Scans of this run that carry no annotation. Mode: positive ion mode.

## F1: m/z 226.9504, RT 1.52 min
# INTENSE (over 25%)
158.9638
# MODERATE (5 to 25%)
95.0504 / 102.1256 / 106.9593 / 108.9876 / 111.0979 / 132.1223 / 139.0730 / 141.0340 / 159.9641 / 197.1069
# FAINT (up to 5%)
95.0990 / 95.8665 / 100.0114 / 108.0228 / 159.0706 / 162.1247 / 185.1214 / 187.1168 / 225.0988

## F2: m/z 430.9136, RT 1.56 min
# INTENSE (over 25%)
129.0997 / 149.0230 / 188.0690 / 329.1790
# MODERATE (5 to 25%)
95.0851 / 120.0839 / 123.0753 / 124.0768 / 127.1443 / 136.0729 / 145.0971 / 155.1151 / 158.0605 / 159.9765 / 161.1284 / 175.0840 / 176.9850 / 177.0901 / 185.0800 / 189.0747 / 192.9791 / 203.1404 / 205.0973 / 240.0151 / 244.0918 / 281.1204 / 310.1514 / 351.1864

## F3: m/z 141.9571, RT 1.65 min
# INTENSE (over 25%)
115.0538 / 116.0555 / 117.0559 / 118.0639 / 120.0428 / 127.0531 / 128.0481
# MODERATE (5 to 25%)
95.0461 / 97.9663 / 98.0570 / 98.9521 / 100.9305 / 100.9401 / 104.0463 / 108.9478 / 112.0852 / 113.9639 / 118.9420 / 118.9625 / 120.0056 / 120.0587 / 126.9411 / 126.9615 / 129.0571 / 130.9980 / 131.9605 / 136.9515 / 140.0686

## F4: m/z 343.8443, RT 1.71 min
# INTENSE (over 25%)
110.0693
# MODERATE (5 to 25%)
95.0580 / 111.0699 / 115.0836 / 120.0793 / 124.0746 / 129.1010 / 130.0640 / 130.0854 / 147.1107 / 155.0791 / 170.0573 / 193.0961 / 217.1349 / 240.1259 / 244.1651 / 274.1545 / 284.1395
# FAINT (up to 5%)
98.0577 / 102.0907 / 167.0809 / 184.1086 / 244.1867 / 266.1596 / 288.1504 / 295.1686 / 313.2708 / 327.1659

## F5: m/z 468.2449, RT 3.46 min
# INTENSE (over 25%)
105.0679 / 110.0696 / 136.0739 / 181.0969 / 240.1389
# MODERATE (5 to 25%)
115.0495 / 120.0790 / 122.0956 / 129.1002 / 147.0762 / 169.1321 / 170.0002 / 172.0725 / 197.1282 / 229.1005 / 238.0933 / 239.1142 / 244.1308 / 244.1633 / 245.1378 / 251.1154 / 259.1331 / 260.1372 / 296.1570 / 314.1715 / 315.1496 / 396.1328 / 444.2288

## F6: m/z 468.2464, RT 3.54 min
# INTENSE (over 25%)
110.0690 / 120.0776 / 129.0999 / 130.0634 / 136.0733 / 143.1166 / 147.0753 / 148.9911 / 167.1182 / 181.0964 / 197.1283 / 217.1174 / 239.1166 / 244.1292 / 244.1665 / 245.1313 / 363.1791
# MODERATE (5 to 25%)
111.0712 / 133.0571 / 147.1105 / 208.1214 / 228.0965 / 249.1093 / 321.0907 / 381.7310 / 385.2208 / 443.2440 / 457.1641

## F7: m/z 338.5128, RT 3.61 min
# INTENSE (over 25%)
110.0697 / 244.1653
# MODERATE (5 to 25%)
104.0510 / 115.0852 / 120.0793 / 129.1007 / 130.0848 / 143.1167 / 147.1116 / 184.1083 / 198.1048 / 217.1326 / 226.1279 / 226.1546 / 240.1254 / 244.1289 / 245.1288 / 245.1490 / 245.1675 / 248.1504 / 250.1294 / 266.1617 / 274.1532 / 298.1552 / 312.1526 / 313.1876 / 320.1665
# FAINT (up to 5%)
171.1124

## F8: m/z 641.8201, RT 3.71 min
# INTENSE (over 25%)
314.1702 / 641.8225
# MODERATE (5 to 25%)
217.1181 / 269.1062 / 315.1744 / 363.1796 / 380.1700 / 380.6724 / 397.1641 / 485.2405 / 533.7663 / 534.2689
# FAINT (up to 5%)
101.0693 / 126.0534 / 218.1225 / 235.1181 / 244.1288 / 266.1249 / 316.1755 / 324.6588 / 381.1755 / 398.1636 / 428.6980 / 429.2001 / 472.2420 / 485.7389 / 573.3141 / 631.2736

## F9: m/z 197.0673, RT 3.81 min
# INTENSE (over 25%)
154.0659 / 181.0757
# MODERATE (5 to 25%)
95.0830 / 96.0664 / 98.0582 / 103.0725 / 107.0466 / 107.0617 / 108.0726 / 118.9416 / 121.0763 / 124.1115 / 126.0723 / 127.0526 / 130.0647 / 131.9758 / 134.0707 / 135.0424 / 137.0970 / 141.9345 / 144.0782 / 153.0619 / 155.0609 / 171.0931 / 179.0611 / 180.0873 / 181.1298 / 182.0753

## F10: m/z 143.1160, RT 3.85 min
# INTENSE (over 25%)
101.0368 / 103.0490 / 118.0652 / 118.9394 / 128.0479
# MODERATE (5 to 25%)
98.0981 / 98.9533 / 102.0429 / 102.0906 / 103.9542 / 104.0478 / 107.0482 / 108.9485 / 112.9958 / 115.0539 / 115.1568 / 116.0518 / 117.0552 / 118.9614 / 119.0675 / 126.9658 / 129.0535 / 129.1140 / 130.0630 / 134.0608 / 140.0477

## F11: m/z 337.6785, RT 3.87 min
# INTENSE (over 25%)
130.0486 / 136.0743 / 143.1166 / 147.0753 / 233.1277 / 244.1289
# MODERATE (5 to 25%)
115.0849 / 129.1005 / 144.1205 / 171.1123 / 227.1024 / 234.1327 / 245.1327 / 261.1230
# FAINT (up to 5%)
98.0585 / 100.0737 / 101.0692 / 107.0473 / 110.0696 / 116.0680 / 119.0471 / 120.0803 / 131.0514 / 137.0782 / 148.0775 / 169.0968 / 228.1056 / 268.1661

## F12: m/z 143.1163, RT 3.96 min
# INTENSE (over 25%)
115.0518 / 128.0479 / 129.0432
# MODERATE (5 to 25%)
96.0296 / 96.0513 / 97.0733 / 98.9611 / 101.0353 / 102.0460 / 102.9662 / 103.0406 / 104.0476 / 112.0859 / 115.0390 / 116.0486 / 117.0540 / 118.0617 / 121.0460 / 121.9648 / 126.9641 / 127.0409 / 128.9621 / 130.0654 / 131.0672 / 136.9513
# FAINT (up to 5%)
95.0815 / 115.0197

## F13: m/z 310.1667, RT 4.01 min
# INTENSE (over 25%)
104.0511 / 120.0794 / 147.1114 / 217.1335 / 244.1652
# MODERATE (5 to 25%)
101.1054 / 129.1008 / 130.0482 / 130.0851 / 147.0752 / 199.1162 / 206.0982 / 218.1358 / 226.1547 / 244.1286 / 245.1276 / 245.1510 / 245.1678 / 251.1208 / 279.1170 / 286.1651 / 300.1702 / 308.1031
# FAINT (up to 5%)
105.0547 / 110.0694 / 115.0845 / 116.0691 / 310.1671

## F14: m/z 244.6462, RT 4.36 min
# INTENSE (over 25%)
120.0793 / 154.0729 / 217.1333
# MODERATE (5 to 25%)
98.0579 / 103.0525 / 105.0686 / 106.0716 / 121.0823 / 125.0689 / 153.0651 / 155.0761 / 172.1122
# FAINT (up to 5%)
99.0634 / 110.0676 / 112.0256 / 126.0751 / 131.0472 / 137.0692 / 148.0752 / 149.0780 / 173.1155 / 189.1384 / 200.1055 / 201.1837 / 214.0548 / 218.1358 / 219.1970 / 226.1361

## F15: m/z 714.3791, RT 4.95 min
# INTENSE (over 25%)
155.0813 / 215.1391 / 244.1300 / 245.1277 / 314.1710 / 316.1878 / 337.2242 / 341.1819 / 470.2605 / 471.2636 / 714.3805
# MODERATE (5 to 25%)
120.0794 / 129.1020 / 169.1347 / 183.1494 / 211.1429 / 213.1592 / 217.1324 / 226.1200 / 227.1041 / 229.1547 / 230.1104 / 252.1335 / 268.1649 / 365.2161 / 373.2082 / 428.2136 / 710.4113

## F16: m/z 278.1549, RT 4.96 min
# INTENSE (over 25%)
110.0701 / 120.0796 / 128.1059 / 132.0073 / 137.0680 / 138.0728 / 139.0770 / 141.0995 / 149.0981 / 166.0871 / 183.1122 / 197.0911 / 200.1377 / 228.1335 / 229.1532
# MODERATE (5 to 25%)
109.0994 / 110.0224 / 115.0827 / 132.0744 / 135.0257 / 173.1258 / 181.1043 / 194.1156 / 229.1358 / 231.0835 / 256.1142 / 263.1361 / 266.1506

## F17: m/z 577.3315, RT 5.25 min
# INTENSE (over 25%)
245.1118 / 478.2665 / 478.7675 / 482.7483 / 483.2490
# MODERATE (5 to 25%)
110.0695 / 116.0688 / 171.1487 / 183.1487 / 199.1444 / 211.1439 / 213.1239 / 215.1383 / 217.1318 / 229.1549 / 230.1136 / 244.1298 / 326.2087 / 327.2388 / 360.1909 / 434.2245 / 479.2689 / 575.3161 / 577.3353
# FAINT (up to 5%)
120.0785 / 129.0999 / 382.1680 / 429.7385

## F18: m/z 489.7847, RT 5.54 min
# INTENSE (over 25%)
173.1281 / 203.1023 / 229.1545 / 326.2068 / 453.2451
# MODERATE (5 to 25%)
116.0691 / 171.1490 / 199.1441 / 201.1230 / 226.1184 / 230.1570 / 327.2097 / 340.1613 / 384.2096 / 389.7257 / 393.2144 / 454.2481
# FAINT (up to 5%)
136.0752 / 174.1310 / 263.1387 / 324.1784 / 340.1250 / 341.1623 / 342.1790 / 375.7076 / 393.7160 / 425.2494 / 455.2635

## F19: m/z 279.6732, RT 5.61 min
# INTENSE (over 25%)
97.0993 / 107.0470 / 129.1002 / 133.0848 / 158.0546 / 166.0870 / 173.1277 / 184.0758 / 201.0462
# MODERATE (5 to 25%)
109.1003 / 120.0792 / 129.0628 / 131.0819 / 135.1136 / 137.1307 / 144.0441 / 152.0515 / 165.0748 / 165.0921 / 166.1406 / 167.0930 / 185.1270 / 196.1033 / 199.1361 / 202.0573 / 235.1166 / 259.2222 / 263.1434

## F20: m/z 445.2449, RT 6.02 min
# INTENSE (over 25%)
136.0744 / 217.1332 / 229.1544 / 235.1439 / 245.1284 / 263.1387 / 286.1759 / 383.2285 / 399.2026
# MODERATE (5 to 25%)
127.0852 / 137.0773 / 155.0805 / 230.1576 / 236.1472 / 246.1315 / 264.1421 / 314.1790 / 360.1917 / 384.2314 / 400.2057 / 445.2460
# FAINT (up to 5%)
120.0793 / 287.1785 / 302.1502 / 314.6817 / 337.2240 / 371.2063 / 379.6971

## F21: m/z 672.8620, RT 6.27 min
# INTENSE (over 25%)
116.0685 / 215.1374 / 229.1541 / 230.1136 / 244.1274 / 245.1140 / 320.1901 / 326.2045 / 341.1813 / 342.1835 / 473.2731
# MODERATE (5 to 25%)
120.0788 / 197.1291 / 211.1438 / 217.1338 / 226.1186 / 230.1567 / 247.1118 / 263.1384 / 344.1809 / 360.1880 / 365.2178 / 474.2729 / 578.8290 / 583.3251 / 668.3721 / 668.8655 / 669.3859

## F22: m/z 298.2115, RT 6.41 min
# INTENSE (over 25%)
120.0780 / 125.0337 / 130.0845 / 137.0687 / 153.0659 / 181.0633 / 218.1885 / 220.2049 / 257.2498
# MODERATE (5 to 25%)
95.0846 / 97.0633 / 103.0754 / 105.0673 / 106.0623 / 110.0704 / 113.0322 / 125.0825 / 146.0950 / 147.1012 / 160.1118 / 165.0695 / 182.0642 / 185.0719 / 219.1903 / 242.0522 / 247.1250 / 254.1984 / 258.2239

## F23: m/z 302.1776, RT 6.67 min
# INTENSE (over 25%)
220.2060 / 283.0595
# MODERATE (5 to 25%)
108.0790 / 121.0872 / 171.0817 / 221.2094 / 227.0697 / 255.0644 / 284.0618 / 302.1781
# FAINT (up to 5%)
95.0829 / 105.0683 / 120.0797 / 128.1055 / 136.1095 / 148.1091 / 152.0587 / 173.0609 / 181.0646 / 191.9435 / 199.0750 / 201.0540 / 209.0612 / 228.0741 / 229.0489 / 237.0562 / 265.0515 / 285.0646

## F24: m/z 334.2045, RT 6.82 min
# INTENSE (over 25%)
96.0788 / 178.0530 / 252.2330
# MODERATE (5 to 25%)
97.0819 / 125.1309 / 157.1581 / 179.0562 / 220.2047 / 221.2107 / 253.2348 / 334.2072
# FAINT (up to 5%)
97.0992 / 98.0858 / 98.0938 / 99.0887 / 108.0793 / 110.0713 / 110.0953 / 120.0792 / 124.0898 / 128.1041 / 152.1439 / 158.1615 / 180.0473 / 206.1169 / 217.1087 / 250.2157 / 302.1770

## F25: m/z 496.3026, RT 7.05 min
# INTENSE (over 25%)
116.0693
# MODERATE (5 to 25%)
134.0698 / 229.1548 / 240.1125 / 257.1385 / 275.1498 / 353.1976 / 370.2247
# FAINT (up to 5%)
110.0711 / 117.0738 / 120.0777 / 122.0713 / 124.0809 / 128.1079 / 129.1016 / 177.1109 / 183.1487 / 210.1278 / 211.1445 / 213.1060 / 230.1312 / 238.2153 / 247.1568 / 271.1100 / 285.1327 / 381.1970 / 398.2233 / 409.2909

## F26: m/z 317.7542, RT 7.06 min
# INTENSE (over 25%)
128.1057 / 175.1221 / 204.1506 / 254.1966
# MODERATE (5 to 25%)
98.0820 / 110.0940 / 120.0784 / 129.1062 / 134.0944 / 136.1104 / 137.1201 / 143.0818 / 144.0408 / 156.1007 / 160.1126 / 162.1260 / 163.1280 / 176.1278 / 179.1530 / 221.1797 / 222.1808 / 232.1931 / 238.2017 / 245.2032 / 272.2341 / 288.2449 / 308.7442 / 314.2554

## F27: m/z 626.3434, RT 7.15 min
# INTENSE (over 25%)
344.1811
# MODERATE (5 to 25%)
101.0690 / 199.1073 / 199.1231 / 227.1024 / 229.1189 / 229.1538 / 247.1304 / 298.1914 / 326.1854 / 342.1797 / 345.1846 / 455.2610 / 583.3206 / 626.3448
# FAINT (up to 5%)
215.1384 / 228.1066 / 230.1149 / 242.1470 / 245.1147 / 327.1895 / 346.1849 / 390.7237 / 391.2291 / 454.7593 / 555.3190 / 567.8004 / 584.3268

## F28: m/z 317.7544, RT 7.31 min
# INTENSE (over 25%)
128.1052 / 162.1281 / 179.1539 / 204.1492 / 221.1755 / 234.2212 / 238.2018 / 254.1968
# MODERATE (5 to 25%)
108.0788 / 110.0935 / 120.0789 / 122.0947 / 134.0948 / 136.1107 / 161.1077 / 193.1717 / 195.1478 / 205.1525 / 206.1889 / 220.2041 / 222.1791 / 235.2238 / 247.2196 / 255.2005 / 272.2377 / 289.2646 / 308.7487 / 314.2589

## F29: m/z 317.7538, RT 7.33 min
# INTENSE (over 25%)
108.0787 / 128.1055 / 162.1277 / 179.1556 / 204.1493 / 221.1749 / 234.2210
# MODERATE (5 to 25%)
120.0789 / 121.0863 / 129.1091 / 134.0951 / 135.1018 / 136.1116 / 144.0421 / 147.1031 / 156.1015 / 160.1133 / 161.1074 / 175.1216 / 187.1217 / 195.1480 / 212.1745 / 235.2241 / 238.2029 / 254.1962 / 272.2396 / 308.7492 / 314.2587

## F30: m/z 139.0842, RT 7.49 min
# INTENSE (over 25%)
96.0769 / 97.9676 / 111.0915 / 118.0630 / 120.0425 / 121.0448 / 126.9661 / 139.0838
# MODERATE (5 to 25%)
102.0441 / 112.0841 / 135.9477 / 136.0780

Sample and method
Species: Xenorhabdus
MS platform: impact
Preparation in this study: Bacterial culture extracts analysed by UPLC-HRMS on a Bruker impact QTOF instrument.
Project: Xenorhabdus Photorhabdus GoetheUni
